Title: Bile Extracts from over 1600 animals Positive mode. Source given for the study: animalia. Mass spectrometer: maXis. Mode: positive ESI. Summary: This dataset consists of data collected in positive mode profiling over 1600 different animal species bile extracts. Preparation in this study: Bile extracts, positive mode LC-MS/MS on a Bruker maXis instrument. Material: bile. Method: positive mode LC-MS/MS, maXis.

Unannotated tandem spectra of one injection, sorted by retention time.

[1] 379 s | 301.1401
MZ	I
95.0885	7
123.0830	7
151.1014	7
161.1381	14
167.1136	6
182.0923	6
201.1062	14
271.0875	19
299.1794	6
301.1379	100

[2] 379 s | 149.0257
MZ	I
111.0490	19
121.0312	78
122.0362	20
123.0411	5
149.0256	100

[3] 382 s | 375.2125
MZ	I
175.0744	2
276.1327	1
277.1057	5
319.1492	16
320.1573	2
331.1497	3
333.1660	41
334.1720	6
373.1961	8
375.2122	100

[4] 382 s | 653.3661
MZ	I
301.1382	2
319.1506	3
333.1660	6
334.1676	1
373.1975	14
374.1997	2
375.2128	100
376.2162	20
377.2203	4

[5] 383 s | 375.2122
MZ	I
277.1024	4
278.1089	1
319.1516	14
320.1499	3
331.1502	95
332.1544	22
333.1645	38
334.1697	7
373.1961	90
375.2113	100

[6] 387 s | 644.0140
MZ	I
365.1333	100
365.2516	8
366.1398	23
367.2390	11
373.1990	20
374.2051	7
375.2078	40
376.2097	6
640.4046	11
641.4200	13

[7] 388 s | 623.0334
MZ	I
331.9510	15
393.9692	28
413.9762	15
415.9703	17
455.9879	29
475.9926	28
477.9872	41
540.0057	100
558.0192	38
623.0334	96

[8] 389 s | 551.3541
MZ	I
120.9722	3
142.9399	9
184.0750	14
215.0871	3
245.2040	2
277.1783	4
296.1922	3
325.2328	4
461.2632	3
551.3524	100

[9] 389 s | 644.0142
MZ	I
293.2018	18
317.1335	11
365.1360	100
365.2272	9
366.1367	16
373.1965	26
375.1524	13
375.2151	90
376.2179	15
640.4176	14

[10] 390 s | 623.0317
MZ	I
331.9535	11
393.9682	22
413.9752	16
415.9728	12
455.9872	23
475.9902	23
477.9887	41
540.0070	98
558.0181	35
623.0339	100

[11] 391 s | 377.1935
MZ	I
165.0936	73
247.1269	20
262.1520	29
275.1232	69
276.1300	18
319.1532	13
333.1662	33
334.1648	10
335.1812	19
375.2110	100

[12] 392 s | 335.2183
MZ	I
133.1059	10
165.0576	20
179.1067	20
183.0664	10
193.1233	37
221.1198	25
267.1907	11
293.1709	26
333.2014	13
335.2181	100

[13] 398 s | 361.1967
MZ	I
175.0721	30
237.1477	9
261.1086	32
262.1131	6
263.0694	7
263.0906	8
264.0970	6
276.1298	49
305.1352	100
306.1310	13

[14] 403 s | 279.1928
MZ	I
105.0723	10
121.0291	15
149.0004	9
149.0261	100
150.0195	8
179.0875	11
191.0843	11
206.1028	8
233.1482	8
279.1963	9

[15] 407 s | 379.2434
MZ	I
109.1055	5
184.0815	4
275.1262	7
295.1562	17
296.1440	5
335.2244	8
337.1948	77
338.1968	17
377.2640	8
379.2439	100

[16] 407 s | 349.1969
MZ	I
145.1030	27
207.0256	26
209.1074	22
255.2059	22
279.1910	23
291.1649	23
307.1506	100
308.1429	22
308.1958	23
347.2508	32

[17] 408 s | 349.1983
MZ	I
135.0834	17
191.1053	9
263.1655	17
291.1626	9
307.1413	26
307.1748	15
307.2062	10
309.1615	12
347.2620	20
349.1982	100

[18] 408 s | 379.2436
MZ	I
295.1211	8
295.1576	8
319.2391	9
337.1169	8
337.1555	12
337.1973	64
338.1989	8
377.2167	14
377.2725	30
379.2456	100

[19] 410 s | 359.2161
MZ	I
111.0526	6
146.0726	7
163.0809	8
255.1709	6
261.0985	8
303.0835	12
303.1563	100
304.1548	24
317.1713	6
359.2177	66

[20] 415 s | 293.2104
MZ	I
139.0403	17
140.0508	4
161.1019	4
177.0970	4
179.1071	9
195.1024	100
196.1028	8
233.1566	4
251.1627	60
252.1709	12

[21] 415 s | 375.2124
MZ	I
167.1060	5
169.1003	5
210.1277	18
277.1095	5
285.1371	17
319.1520	9
331.1416	13
333.1652	35
373.1960	12
375.2099	100

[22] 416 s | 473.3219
MZ	I
107.0918	2
110.1084	2
135.0126	2
145.0637	2
147.9998	2
281.1592	2
411.3306	2
413.2585	3
471.3220	3
473.3196	100

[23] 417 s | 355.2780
MZ	I
111.0487	8
153.0506	9
189.0193	11
201.1634	8
209.1193	65
210.1250	9
219.1057	9
237.1112	29
271.0886	7
355.2805	100

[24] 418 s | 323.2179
MZ	I
133.1066	4
206.0669	4
247.1015	5
262.0735	10
262.1261	100
263.0641	5
263.1316	20
264.1304	5
281.1728	16
323.2155	36

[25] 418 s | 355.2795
MZ	I
151.0757	7
153.0501	7
181.0607	7
209.1187	100
210.1073	9
210.1271	14
211.1100	7
237.1150	22
238.1212	12
355.2782	78

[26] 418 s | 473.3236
MZ	I
137.0182	6
137.0462	6
137.0679	6
184.0515	9
221.0168	6
341.1794	6
437.2612	6
457.3252	29
458.3210	11
473.3194	100

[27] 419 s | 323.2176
MZ	I
167.0737	2
232.0375	2
232.0823	5
246.0995	2
247.1020	3
260.1128	2
262.1264	100
263.1287	19
264.1206	9
323.2128	7

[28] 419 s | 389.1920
MZ	I
121.1040	5
247.1262	12
254.0915	5
262.1401	4
265.1248	5
291.0872	15
333.1299	100
334.1321	18
349.1978	20
349.2370	7

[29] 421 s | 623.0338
MZ	I
331.9534	13
393.9709	20
413.9798	13
415.9713	15
455.9845	16
475.9948	19
477.9871	37
540.0067	100
558.0151	31
623.0321	91

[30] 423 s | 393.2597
MZ	I
184.0704	4
309.1698	19
310.1384	4
310.1795	5
351.1204	4
351.2106	71
352.2180	10
391.2277	7
391.2829	9
393.2606	100

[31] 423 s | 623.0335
MZ	I
331.9525	12
393.9716	27
413.9757	14
415.9670	14
455.9849	20
475.9930	25
477.9895	37
540.0043	100
558.0181	34
623.0327	99

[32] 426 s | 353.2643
MZ	I
153.0587	21
161.0620	11
162.0578	10
189.0186	11
209.1167	74
223.0507	25
237.1142	28
313.2061	14
331.2103	9
353.2620	100

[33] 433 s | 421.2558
MZ	I
235.0907	10
277.1358	14
337.1618	61
338.1678	11
353.2608	4
379.2077	100
380.2099	27
381.2160	12
419.2804	5
421.2558	81

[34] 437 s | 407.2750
MZ	I
135.1227	4
149.1387	7
173.1366	5
175.1574	5
184.0741	8
323.1832	19
365.2322	70
366.2251	8
405.3026	14
407.2759	100

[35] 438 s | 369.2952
MZ	I
95.0861	7
105.0650	6
123.1228	7
173.1106	5
184.0726	8
197.1427	8
201.1697	7
367.2880	6
367.4010	12
369.2913	100

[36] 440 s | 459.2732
MZ	I
265.1748	16
301.1410	61
302.1457	15
307.2315	10
317.1350	10
357.2084	10
403.2144	29
417.2268	20
457.3261	17
459.2719	100

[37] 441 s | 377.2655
MZ	I
165.0948	9
276.1453	9
319.1411	14
333.1698	39
334.1707	13
335.2130	20
336.2265	11
375.2113	59
375.2899	28
377.2680	100

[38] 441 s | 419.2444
MZ	I
102.9832	14
120.9970	13
210.1300	100
235.1276	14
250.1541	16
327.1820	38
328.1854	23
343.1554	39
403.2110	15
419.2434	71

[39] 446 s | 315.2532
MZ	I
123.1145	7
125.0024	13
143.0175	4
149.1360	8
165.1293	5
184.0741	100
185.0680	6
208.2050	62
209.2088	10
313.2131	4

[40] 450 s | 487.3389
MZ	I
199.1494	6
225.1543	6
351.2498	8
356.2350	6
413.2574	6
413.3053	8
449.2808	6
470.3102	6
485.3511	11
487.3415	100

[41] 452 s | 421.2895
MZ	I
337.1704	6
337.1995	15
351.2281	5
377.2269	5
377.2665	7
379.2410	54
380.2467	11
419.2810	19
419.3145	8
421.2902	100

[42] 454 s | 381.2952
MZ	I
112.0321	26
125.0019	23
135.1226	55
147.1168	25
149.0219	25
167.0196	23
186.1475	30
212.0575	22
379.2369	32
381.2962	100

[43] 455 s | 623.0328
MZ	I
331.9497	13
393.9727	23
413.9760	14
415.9723	16
455.9854	22
475.9925	22
477.9874	42
540.0045	98
558.0154	36
623.0340	100

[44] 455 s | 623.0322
MZ	I
331.9484	12
393.9682	22
413.9774	18
455.9897	18
475.9919	25
477.9910	37
540.0053	98
541.0074	13
558.0176	41
623.0327	100

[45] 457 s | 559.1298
MZ	I
149.1317	3
175.1433	4
223.0532	6
227.1790	4
245.1485	6
357.0718	3
359.2507	8
504.3000	5
522.3054	4
559.1307	100

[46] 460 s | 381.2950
MZ	I
107.0924	7
109.0682	6
114.0612	5
305.2480	8
315.2410	5
341.2421	6
359.2445	8
379.2442	6
379.2792	6
381.2923	100

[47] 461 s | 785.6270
MZ	I
184.0742	32
226.9540	3
381.2981	12
382.2814	4
425.3020	4
427.3167	100
428.2525	3
428.3229	27
429.3202	9
445.3288	6

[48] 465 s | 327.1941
MZ	I
105.0376	13
137.0259	100
138.0304	8
184.0709	2
215.0717	41
216.0724	7
234.2146	2
249.1432	1
284.2901	1
327.1908	5

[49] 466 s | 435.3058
MZ	I
183.0792	4
351.2111	10
352.2168	4
365.2250	4
391.2729	6
393.2585	65
394.2230	7
394.2697	24
433.3297	7
435.3077	100

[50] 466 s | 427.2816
MZ	I
131.0932	2
148.1356	1
227.1700	2
287.1242	2
385.2321	62
386.1775	2
386.2404	13
387.2449	2
425.2377	2
427.2811	100

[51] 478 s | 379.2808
MZ	I
114.0571	7
133.1002	8
294.1686	9
337.2339	20
338.2253	6
376.2152	8
377.1978	8
377.2806	10
377.3050	12
379.2799	100

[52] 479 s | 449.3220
MZ	I
124.9153	5
365.2262	16
407.2747	44
408.2759	8
409.2938	11
413.3172	6
446.3214	6
447.3105	14
447.3440	23
449.3206	100

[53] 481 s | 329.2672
MZ	I
124.9859	5
125.0043	7
137.0275	5
184.0755	100
185.0827	9
208.2053	19
234.2108	9
236.2356	49
237.2405	6
327.3594	6

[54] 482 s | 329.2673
MZ	I
125.0027	12
125.1388	3
184.0755	100
185.0807	8
208.2065	24
209.2123	4
222.2178	3
236.2369	34
237.2364	8
327.3347	3

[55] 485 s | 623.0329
MZ	I
331.9537	15
393.9683	28
413.9776	20
455.9880	28
475.9940	26
477.9911	43
540.0068	99
541.0059	14
558.0167	41
623.0297	100

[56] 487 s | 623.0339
MZ	I
331.9548	16
393.9685	30
413.9761	21
415.9707	12
455.9868	22
475.9936	21
477.9875	45
540.0073	100
558.0146	29
623.0321	82

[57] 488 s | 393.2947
MZ	I
97.0838	2
121.0195	2
121.0919	2
122.0392	2
149.0234	13
184.0692	2
281.1272	2
281.1739	12
282.1779	3
393.2914	100

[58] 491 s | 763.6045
MZ	I
184.0746	32
375.2142	35
375.3283	12
376.2108	8
377.2975	8
393.2951	100
394.3006	26
413.2654	17
514.4615	5
638.4499	5

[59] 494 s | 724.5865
MZ	I
158.9668	7
184.0732	69
185.0748	7
186.0821	7
301.1042	11
301.1406	15
337.1048	14
391.3191	7
413.2627	100
414.2701	22

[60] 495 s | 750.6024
MZ	I
171.0085	2
184.0739	6
189.0173	2
301.1392	11
360.2907	2
360.3201	4
393.3008	3
413.2646	100
414.2657	24
415.2707	5

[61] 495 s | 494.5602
MZ	I
147.0752	3
150.1403	3
184.8786	4
242.9697	3
268.3012	4
270.2879	4
270.3158	5
271.3145	3
491.3471	4
494.5661	100

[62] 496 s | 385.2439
MZ	I
102.0160	22
118.9746	9
160.9975	100
162.0012	7
162.9860	6
231.0928	6
273.1198	89
274.1222	9
275.1183	10
385.2459	33

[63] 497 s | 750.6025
MZ	I
184.0686	11
189.0187	5
226.9538	3
301.1371	6
360.3247	5
393.2894	3
413.1725	4
413.2614	100
414.2650	24
415.2729	4

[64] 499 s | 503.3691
MZ	I
184.8882	13
252.8775	6
429.3254	5
471.3180	7
471.3503	6
500.2542	6
501.2427	5
501.2857	4
501.3668	3
503.3680	100

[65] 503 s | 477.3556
MZ	I
119.0914	5
204.0606	7
219.2068	6
270.9842	7
337.2841	9
435.2588	10
435.3089	32
436.2960	7
475.3813	17
477.3543	100

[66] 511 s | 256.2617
MZ	I
102.0955	5
256.2634	100

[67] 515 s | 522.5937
MZ	I
184.8872	3
185.8964	1
268.2881	2
270.3192	3
272.2845	1
296.3241	4
298.3273	2
477.3115	1
506.5583	1
522.5942	100

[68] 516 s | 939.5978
MZ	I
184.0730	1
200.9545	2
226.9500	2
336.9234	1
394.8846	1
472.2405	1
661.4271	1
937.5009	1
937.5849	2
939.5956	100

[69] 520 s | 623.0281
MZ	I
393.9684	29
413.9763	20
415.9698	14
455.9839	16
475.9886	26
477.9852	41
540.0070	100
541.0090	15
558.0143	42
623.0336	96

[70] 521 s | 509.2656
MZ	I
142.9406	100
144.9341	7
183.0659	5
184.8942	7
195.0768	5
242.8567	5
256.2292	5
256.9156	5
365.2444	5
507.3860	13

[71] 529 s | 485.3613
MZ	I
109.1007	6
133.0624	6
138.0842	6
158.9588	12
216.9170	8
455.3533	6
483.3698	6
485.3601	100

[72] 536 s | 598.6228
MZ	I
158.9644	44
200.9537	25
226.9504	23
268.2971	15
296.3348	13
297.3276	10
506.5667	37
532.4571	14
596.5997	12
598.6239	100

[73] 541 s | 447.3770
MZ	I
149.0246	51
176.0718	32
381.3110	15
405.3053	24
406.2964	15
407.3152	17
445.2987	18
445.3623	27
445.4036	66
447.3831	100

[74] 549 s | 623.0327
MZ	I
226.9536	19
351.9549	13
393.9701	24
415.9697	15
455.9837	23
475.9889	26
477.9849	29
540.0095	100
558.0087	28
623.0349	74

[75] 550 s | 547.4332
MZ	I
97.1067	13
226.9511	12
298.3430	27
406.3424	15
489.4029	17
505.3318	13
506.3935	16
544.4810	14
545.4520	100
547.4398	92

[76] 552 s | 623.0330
MZ	I
289.9463	16
393.9729	24
413.9682	17
455.9859	21
475.9902	22
477.9901	43
540.0065	100
541.0007	17
558.0128	39
621.4665	15

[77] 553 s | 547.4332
MZ	I
165.0882	24
253.1182	21
355.2337	25
355.2842	31
365.9139	21
463.3212	23
505.3900	20
508.3737	22
545.3639	22
545.4606	100

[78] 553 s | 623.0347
MZ	I
331.9549	17
393.9667	25
413.9772	23
415.9629	24
455.9910	24
475.9988	26
477.9832	29
540.0023	100
558.0198	42
623.0341	100

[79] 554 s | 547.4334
MZ	I
155.1469	17
216.9189	14
226.9564	20
298.3387	15
433.3339	12
503.3916	11
505.4118	12
545.3691	12
545.4504	64
547.4297	100

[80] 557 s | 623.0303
MZ	I
158.9676	16
216.9235	18
226.9495	28
351.9593	16
393.9657	32
475.9931	27
477.9846	21
540.0065	100
558.0170	29
623.0306	92

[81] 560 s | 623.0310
MZ	I
216.9250	24
226.9496	24
393.9604	23
415.9702	30
455.9792	28
475.9933	21
477.9850	37
540.0075	100
558.0224	29
623.0339	100

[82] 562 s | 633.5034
MZ	I
158.9648	50
226.9460	58
294.9339	6
321.2264	10
322.2399	8
345.1243	6
377.2604	10
631.4866	15
631.5381	11
633.5014	100

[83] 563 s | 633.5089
MZ	I
158.9641	27
226.9519	56
276.1014	3
321.2384	14
323.2537	3
362.9238	4
377.2385	4
631.4100	3
631.5439	6
633.5021	100

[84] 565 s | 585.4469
MZ	I
108.9410	3
158.9683	3
164.9238	3
184.8864	2
200.9530	4
216.9259	5
226.9538	4
333.1700	3
455.9803	3
585.4452	100

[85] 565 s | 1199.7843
MZ	I
226.9483	3
362.9235	3
420.8818	2
430.9134	3
572.8947	2
1197.5962	3
1197.7510	7
1199.7800	100

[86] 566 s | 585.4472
MZ	I
158.9702	2
162.0590	2
226.9514	3
256.8870	2
387.2752	2
405.2889	3
541.4628	3
583.4130	5
583.4787	3
585.4465	100

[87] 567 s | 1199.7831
MZ	I
430.9057	1
572.7672	2
675.3430	2
676.3450	1
677.3287	1
722.8030	1
844.5287	1
845.5237	1
1197.7605	3
1199.7812	100

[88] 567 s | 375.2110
MZ	I
175.0486	5
319.1486	8
331.0972	6
331.1525	11
333.1069	8
333.1664	47
335.1868	5
373.1797	7
373.2089	13
375.2101	100

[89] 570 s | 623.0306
MZ	I
158.9678	23
216.9228	44
226.9562	68
393.9646	22
455.9852	22
475.9956	31
477.9841	36
540.0043	100
558.0219	22
623.0314	78

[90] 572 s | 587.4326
MZ	I
158.9731	9
165.0943	15
200.9523	8
216.9206	8
226.9525	5
485.3551	100
486.2927	7
486.3573	34
584.5919	7
585.4489	20

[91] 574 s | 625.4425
MZ	I
158.9671	44
200.9547	27
216.9273	39
226.9520	67
393.9719	23
540.0056	27
621.9620	39
622.0308	100
623.0276	53
625.4485	89

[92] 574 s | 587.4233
MZ	I
135.0079	9
158.9692	9
176.0645	6
216.9238	9
485.3602	20
486.3724	10
585.3071	6
585.3579	7
585.4485	100
587.4283	16

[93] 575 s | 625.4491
MZ	I
158.9624	15
200.9535	11
216.9240	18
218.9145	11
226.9532	25
393.9688	8
511.2990	11
540.0076	24
622.0306	100
623.0287	22

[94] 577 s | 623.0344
MZ	I
158.9675	26
216.9207	43
226.9557	51
415.9695	22
455.9811	23
475.9932	26
477.9877	61
540.0107	98
558.0192	22
623.0297	100

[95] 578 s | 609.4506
MZ	I
135.0034	7
184.8873	6
200.9535	48
226.9578	9
270.9745	8
291.2279	7
341.1363	6
341.2120	100
342.2089	18
609.4424	23

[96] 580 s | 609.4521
MZ	I
135.0025	26
158.9685	15
200.9120	8
200.9532	100
226.9499	17
270.9784	13
291.2283	12
341.2107	86
342.1987	14
607.4866	11

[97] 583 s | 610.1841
MZ	I
167.0585	72
200.9513	63
239.0942	100
285.0105	64
299.0633	54
303.0201	24
341.2068	31
355.0677	86
356.0647	27
418.9874	19

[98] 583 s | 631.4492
MZ	I
158.9670	48
226.9500	100
294.9466	13
563.2966	8
563.3425	9
563.4608	61
564.4661	27
565.4662	7
628.6505	7
629.5074	7

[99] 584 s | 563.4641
MZ	I
158.9664	64
158.9969	6
184.8898	5
226.7769	5
226.9544	100
290.1242	5
294.9363	5
453.2584	9
561.3814	13
561.4785	8

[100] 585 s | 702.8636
MZ	I
152.0100	4
158.9648	36
162.0524	4
200.9514	6
226.9531	100
294.9384	10
362.8992	4
430.9033	4
563.4618	9
564.4758	5
